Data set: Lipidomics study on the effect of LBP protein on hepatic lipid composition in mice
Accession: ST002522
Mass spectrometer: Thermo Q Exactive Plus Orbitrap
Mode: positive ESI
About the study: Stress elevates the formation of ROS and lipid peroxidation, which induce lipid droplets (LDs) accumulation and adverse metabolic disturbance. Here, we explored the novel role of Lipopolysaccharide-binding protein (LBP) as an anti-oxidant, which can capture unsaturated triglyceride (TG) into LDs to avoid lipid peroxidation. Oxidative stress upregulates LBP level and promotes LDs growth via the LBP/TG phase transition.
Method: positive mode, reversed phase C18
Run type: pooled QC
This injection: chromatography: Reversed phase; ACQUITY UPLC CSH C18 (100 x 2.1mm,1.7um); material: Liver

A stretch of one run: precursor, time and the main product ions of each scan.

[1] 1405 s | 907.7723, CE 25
mass/charge	Int.
907.7682	100
625.5087	7
603.5391	6
123.1161	3
321.1294	3
257.2157	3
359.0282	3
194.9231	3
107.1109	3
233.9674	3
279.7319	3

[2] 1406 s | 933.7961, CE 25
mass/charge	Int.
102.1280	100
329.3786	98
243.8372	87
790.9211	85

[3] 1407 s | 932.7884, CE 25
mass/charge	Int.
228.7713	100
102.1277	91
577.6545	53
586.4308	52
308.0445	51
155.1298	48
232.0736	46
96.9611	41
98.9696	40

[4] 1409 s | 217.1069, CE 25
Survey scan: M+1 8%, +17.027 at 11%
mass/charge	Int.
217.1057	100
173.0806	65
155.0700	60
111.0443	29
129.0547	13
199.0958	8
89.0601	6
143.0693	6
101.0602	5
80.9482	4
83.0493	3

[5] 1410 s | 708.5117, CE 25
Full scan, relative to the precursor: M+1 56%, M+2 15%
mass/charge	Int.
607.3892	100
551.3265	90
495.2630	85
663.4507	66
301.2265	17
197.9047	9
390.6646	8
237.1338	8

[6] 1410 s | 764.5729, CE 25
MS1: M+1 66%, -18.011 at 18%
mass/charge	Int.
102.1279	100
623.5068	20
491.3675	9
467.3685	7
228.8192	5
575.5005	5

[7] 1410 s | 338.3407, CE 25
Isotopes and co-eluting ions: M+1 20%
mass/charge	Int.
338.3394	100
301.2229	68
321.3182	26
97.1014	24
214.2747	20
115.9541	19
81.8896	17

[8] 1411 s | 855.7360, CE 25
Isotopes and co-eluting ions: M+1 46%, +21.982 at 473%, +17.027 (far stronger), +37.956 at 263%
mass/charge	Int.
855.7371	100
599.4953	9
501.2790	5
235.7876	5
301.2189	5

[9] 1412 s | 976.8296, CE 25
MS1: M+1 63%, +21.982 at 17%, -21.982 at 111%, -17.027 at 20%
mass/charge	Int.
251.9554	100
927.5720	100
122.8512	97
164.9733	96
658.6042	96
138.1742	89

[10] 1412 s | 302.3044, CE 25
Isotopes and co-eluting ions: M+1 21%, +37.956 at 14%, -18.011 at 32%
mass/charge	Int.
302.3039	100
111.8488	3
283.3525	3
262.0388	3

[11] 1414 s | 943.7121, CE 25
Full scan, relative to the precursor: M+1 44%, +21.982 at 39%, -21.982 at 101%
mass/charge	Int.
943.7178	100
230.7806	23
294.0175	20
89.1078	19
301.2244	18
310.8507	18
180.1967	17
288.1433	16
134.9605	15

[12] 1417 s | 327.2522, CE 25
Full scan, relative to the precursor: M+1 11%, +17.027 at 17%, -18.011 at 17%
mass/charge	Int.
327.2512	100
89.0601	55
95.0856	48
301.2435	43
109.1012	42
301.2102	41
98.9846	36
217.1941	35
168.0538	33
271.2265	32
83.0857	30
133.0856	30
111.1168	29
141.1277	24

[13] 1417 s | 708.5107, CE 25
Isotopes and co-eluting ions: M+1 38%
mass/charge	Int.
607.3906	100
551.3256	83
495.2655	66
663.4542	59
231.0320	10
574.5786	9
268.7632	8
152.8781	7

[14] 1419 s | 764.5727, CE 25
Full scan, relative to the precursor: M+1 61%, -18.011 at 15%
mass/charge	Int.
102.1279	100
623.4990	22
301.2173	14
491.3708	9
575.4963	8
603.5159	5
660.5453	5
531.3595	5
690.4834	5
337.6845	4
449.7468	4

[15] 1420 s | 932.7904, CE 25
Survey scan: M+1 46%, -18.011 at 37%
mass/charge	Int.
102.1277	100
95.0863	73
301.2137	73
380.4132	68
111.8924	66
614.3013	63
302.1016	61
195.8261	61

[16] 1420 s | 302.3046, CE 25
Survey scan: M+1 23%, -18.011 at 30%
mass/charge	Int.
302.3041	100
259.1169	3
123.9671	3
110.9392	3
85.0274	3

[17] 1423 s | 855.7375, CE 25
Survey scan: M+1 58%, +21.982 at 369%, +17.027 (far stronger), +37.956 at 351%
mass/charge	Int.
855.7391	100
599.4998	12
174.1224	8
301.2328	7
456.3446	6
184.0738	6
110.1407	6
576.5200	6
103.8847	6
395.6617	6

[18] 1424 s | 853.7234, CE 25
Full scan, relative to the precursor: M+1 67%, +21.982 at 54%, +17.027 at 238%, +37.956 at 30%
mass/charge	Int.
853.7241	100
301.2307	12
575.5008	8
597.4811	7
580.5292	6
573.4852	4
551.4946	4
144.9060	4
455.3311	4
319.7740	4
427.3949	3
94.8553	3

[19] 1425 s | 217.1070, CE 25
mass/charge	Int.
217.1054	100
155.0701	56
173.0805	50
111.0442	26
129.0546	8
199.0956	6
101.0599	5
80.9483	5
83.0495	4
143.0694	3
89.0601	3
161.1319	3
147.1163	3
99.0444	3

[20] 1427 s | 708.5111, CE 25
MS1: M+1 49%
mass/charge	Int.
607.3909	100
551.3262	85
495.2657	79
663.4519	72
168.0598	14
156.0320	10
185.9466	9
131.9521	9
88.9690	9

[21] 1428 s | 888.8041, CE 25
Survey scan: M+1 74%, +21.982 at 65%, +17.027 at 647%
mass/charge	Int.
591.5234	100
589.5135	70
601.5138	68
575.5042	65
97.1012	39
81.0703	38
400.8083	35
184.0734	33
411.0209	30

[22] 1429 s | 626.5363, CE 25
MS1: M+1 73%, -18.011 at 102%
mass/charge	Int.
155.1999	100
197.8458	96
171.0718	95
365.8653	92

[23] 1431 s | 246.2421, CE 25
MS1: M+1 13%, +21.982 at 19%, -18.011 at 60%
mass/charge	Int.
246.2426	100
246.1843	9
246.1489	6
246.1116	6
246.2647	3

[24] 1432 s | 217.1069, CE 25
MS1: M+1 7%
mass/charge	Int.
217.1052	100
173.0805	59
155.0699	57
111.0442	23
129.0546	11
199.0960	7
161.1323	4
101.0598	3
95.0854	3
83.0496	3
215.0246	3
146.1188	3
133.1005	3
100.9929	3

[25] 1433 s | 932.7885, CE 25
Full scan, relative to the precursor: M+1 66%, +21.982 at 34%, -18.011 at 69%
mass/charge	Int.
420.7623	100
684.8348	91
536.3372	84
212.1134	83

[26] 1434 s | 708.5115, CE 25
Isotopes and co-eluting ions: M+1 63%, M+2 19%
mass/charge	Int.
551.3284	100
607.3917	99
663.4537	80
495.2643	73
528.9655	11
168.0672	11
96.9493	10
328.2563	10
521.7495	9
127.9307	9

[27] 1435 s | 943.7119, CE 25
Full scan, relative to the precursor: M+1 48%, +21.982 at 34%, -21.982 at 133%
mass/charge	Int.
943.7216	100
87.6571	21
211.4601	20
380.0925	19
393.9666	19

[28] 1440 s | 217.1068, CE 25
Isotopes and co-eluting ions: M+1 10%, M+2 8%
mass/charge	Int.
217.1053	100
173.0805	59
155.0700	51
111.0441	26
129.0544	8
101.0598	7
89.0600	5
199.0965	4
80.9481	4
143.0692	4
83.0496	3
